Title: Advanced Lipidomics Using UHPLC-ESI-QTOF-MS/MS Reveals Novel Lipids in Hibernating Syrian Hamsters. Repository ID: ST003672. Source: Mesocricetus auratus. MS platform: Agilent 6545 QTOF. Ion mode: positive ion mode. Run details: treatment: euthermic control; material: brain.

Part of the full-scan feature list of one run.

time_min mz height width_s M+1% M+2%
14.00 982.849 5.2e2 23 - -
14.02 110.084 1.0e3 88 - -
14.02 808.822 7.7e2 10 - -
14.02 440.358 5.6e2 33 - -
14.02 525.015 5.5e2 13 - -
14.02 262.981 5.2e2 12 - -
14.04 801.694 5.1e3 9 55 19
14.04 817.668 3.7e3 11 65 28
14.04 270.968 6.7e2 45 - -
14.04 498.400 6.5e2 6 - -
14.05 905.756 4.1e3 7 71 19
14.05 921.730 4.0e3 7 58 25
14.05 166.159 1.0e3 264 - -
14.05 509.020 9.7e2 324 - -
14.05 820.822 7.7e2 10 - -
14.05 550.628 7.4e2 72 - -
14.05 521.336 6.2e2 16 - -
14.05 280.996 5.9e2 21 - -
14.05 103.956 5.4e2 9 - -
14.07 874.785 3.6e3 9 - -
14.07 879.741 1.8e3 9 79 -
14.07 895.715 1.7e3 8 57 -
14.07 781.736 9.7e2 5 57 -
14.07 465.332 7.2e2 36 - -
14.07 824.517 5.2e2 24 - -
14.09 848.769 4.0e3 11 - -
14.09 843.683 2.0e3 11 55 -
14.09 853.725 1.8e3 13 61 -
14.10 822.754 4.6e3 12 - -
14.10 827.709 2.0e3 11 60 21
14.10 869.700 1.4e3 14 71 -
14.10 466.369 6.7e2 52 - -
14.10 409.002 6.0e2 21 - -
14.10 165.138 6.0e2 14 - -
14.10 585.444 5.9e2 15 - -
14.10 443.012 5.7e2 10 - -
14.10 372.346 5.3e2 11 - -
14.10 528.409 5.2e2 9 - -
14.12 399.022 8.6e2 314 - -
14.12 797.017 5.8e2 49 - -
14.14 933.907 1.9e3 9 75 -
14.14 965.831 1.2e3 5 70 -
14.15 226.990 1.3e3 77 - -
14.15 749.749 1.2e3 27 60 -
14.15 866.983 6.7e2 250 - -
14.15 283.012 6.4e2 11 - -
14.15 457.289 6.1e2 44 - -
14.15 284.179 5.6e2 24 - -
14.15 150.127 5.3e2 11 - -
14.15 407.339 5.3e2 6 - -
14.15 553.530 5.2e2 24 - -
14.17 177.014 7.5e2 53 - -
14.17 227.214 5.1e2 39 - -
14.19 950.917 9.4e2 12 50 -
14.19 963.873 6.0e2 6 - -
14.19 273.182 5.9e2 16 - -
14.20 461.286 8.4e2 286 - -
14.20 673.026 6.8e2 63 - -
14.20 549.972 6.8e2 14 - -
14.20 184.133 6.5e2 13 - -
14.20 759.655 5.4e2 17 - -
14.22 339.001 1.5e3 325 - -
14.22 564.359 1.3e3 415 - -
14.22 906.861 1.3e3 11 66 53
14.22 399.357 1.0e3 266 - -
14.22 621.520 6.8e2 262 - -
14.22 538.947 5.6e2 19 - -
14.22 120.984 5.4e2 30 - -
14.22 228.196 5.1e2 24 - -
14.24 457.411 7.2e2 268 - -
14.24 136.112 6.0e2 6 - -
14.24 430.293 5.6e2 17 - -
14.24 392.354 5.4e2 10 - -
14.25 878.800 3.6e3 16 - -
14.25 841.725 1.1e3 17 56 -
14.25 496.984 6.0e2 19 - -
14.25 436.384 5.9e2 39 - -
14.25 341.397 5.5e2 5 - -
14.27 981.848 8.8e2 30 - -
14.27 526.293 8.3e2 9 - -
14.27 867.741 7.3e2 15 - -
14.27 774.543 5.6e2 5 - -
14.27 379.280 5.6e2 19 - -
14.27 297.986 5.6e2 23 - -
14.29 815.709 3.3e3 14 62 20
14.29 836.770 2.5e3 14 - -
14.29 751.730 1.3e3 26 60 -
14.29 822.837 1.2e3 10 55 -
14.29 883.719 7.3e2 13 - -
14.29 748.532 6.8e2 9 - -
14.30 831.683 2.9e3 15 59 27
14.32 178.134 1.3e3 349 - -
14.32 857.699 1.1e3 13 58 -
14.32 251.185 6.1e2 36 - -
14.32 454.374 6.0e2 56 - -
14.32 256.299 5.2e2 7 - -
14.34 198.185 4.0e3 387 - -
14.34 929.827 1.4e3 16 74 -
14.34 936.859 5.9e2 6 86 -
14.34 280.996 5.5e2 8 - -
14.35 795.755 1.9e3 6 60 -
14.35 862.784 1.3e3 15 - -
14.35 765.745 6.6e2 28 - -
14.35 381.340 6.5e2 15 - -
14.35 558.433 6.0e2 11 - -
14.35 484.411 6.0e2 23 - -
14.35 955.840 5.6e2 17 - -
14.35 355.033 5.4e2 9 - -
14.37 995.859 2.8e3 11 60 26
14.37 699.595 6.6e2 249 - -
14.37 705.015 6.1e2 49 - -
14.37 991.900 6.0e2 21 - -
14.37 227.217 5.4e2 9 - -
14.37 361.366 5.4e2 5 - -
14.37 868.744 5.2e2 11 - -
14.39 416.373 7.0e2 32 - -
14.39 333.299 6.2e2 40 - -
14.39 542.427 5.7e2 17 - -
14.39 157.975 5.3e2 10 - -
14.40 800.975 5.1e2 14 - -
14.42 409.003 5.8e2 24 - -
14.42 439.148 5.7e2 10 - -
14.42 553.530 5.3e2 39 - -
14.42 992.903 5.1e2 8 - -
14.44 920.910 1.1e3 8 80 -
14.44 167.964 6.8e2 31 - -
14.44 549.972 6.3e2 55 - -
14.45 964.935 9.6e2 12 67 -
14.45 957.856 6.8e2 5 - -
14.45 300.289 6.4e2 11 - -
14.45 763.765 6.1e2 14 - -
14.47 983.873 1.1e3 7 - -
14.47 477.310 7.8e2 293 - -
14.47 703.538 6.1e2 34 - -
14.47 443.012 6.0e2 42 - -
14.47 344.299 5.2e2 24 - -
14.47 651.644 5.1e2 9 - -
14.49 502.293 1.1e3 10 - -
14.49 950.897 5.7e2 27 - -
14.49 404.364 5.3e2 10 - -
14.50 750.543 9.3e2 8 - -
14.50 715.011 6.7e2 69 - -
14.50 525.014 6.0e2 8 - -
14.50 689.523 5.4e2 7 - -
14.52 465.388 8.5e2 31 - -
14.52 283.011 6.8e2 68 - -
14.52 613.476 6.7e2 70 - -
14.52 521.336 5.2e2 28 - -
14.54 128.126 1.2e3 7 - -
14.55 881.756 2.7e3 10 59 22
14.55 897.731 2.5e3 9 59 25
14.55 969.858 1.4e3 11 87 -
14.55 272.259 1.1e3 347 - -
14.55 361.223 6.2e2 17 - -
14.55 565.966 6.1e2 10 - -
14.55 358.209 6.0e2 6 - -
14.55 637.624 5.3e2 20 - -
14.57 850.785 4.2e3 11 - -
14.57 855.741 2.0e3 11 68 -
14.57 871.715 1.6e3 11 58 -
14.57 355.033 6.0e2 21 - -
14.57 810.972 5.8e2 25 - -
14.57 430.294 5.6e2 14 - -
14.57 341.397 5.1e2 5 - -
14.59 845.699 4.9e3 9 57 21
14.59 388.317 1.3e3 358 - -
14.59 216.959 1.2e3 228 - -
14.59 311.007 9.9e2 334 - -
14.59 645.497 8.1e2 328 - -
14.59 334.223 5.8e2 48 - -
14.59 848.856 5.8e2 11 - -
14.59 836.854 5.7e2 5 - -
14.60 184.133 6.4e2 11 - -
14.60 144.102 6.1e2 29 - -
14.60 217.105 6.0e2 9 - -
14.60 585.444 5.6e2 16 - -
14.62 401.348 1.3e3 302 - -
14.62 676.984 7.7e2 305 - -
14.65 202.217 1.0e3 269 - -
14.65 882.567 7.5e2 322 - -
14.65 165.138 6.1e2 100 - -
14.65 286.963 5.9e2 10 - -
14.65 780.763 5.8e2 11 - -
14.67 239.022 9.6e2 285 - -
14.67 594.982 7.2e2 290 - -
14.67 306.306 6.1e2 26 - -
14.67 187.032 6.1e2 36 - -
14.67 270.315 5.9e2 15 - -
14.67 496.983 5.9e2 37 - -
14.67 280.996 5.3e2 8 - -
14.69 393.298 8.0e2 245 - -
14.69 498.401 7.1e2 194 - -
14.69 961.938 6.0e2 5 81 -
14.70 393.008 9.2e2 213 - -
14.70 172.133 5.8e2 12 - -
14.70 850.989 5.8e2 31 - -
14.70 379.279 5.4e2 7 - -
14.72 779.760 1.1e3 14 - -
14.72 934.923 9.0e2 8 - -
14.72 351.194 5.9e2 24 - -
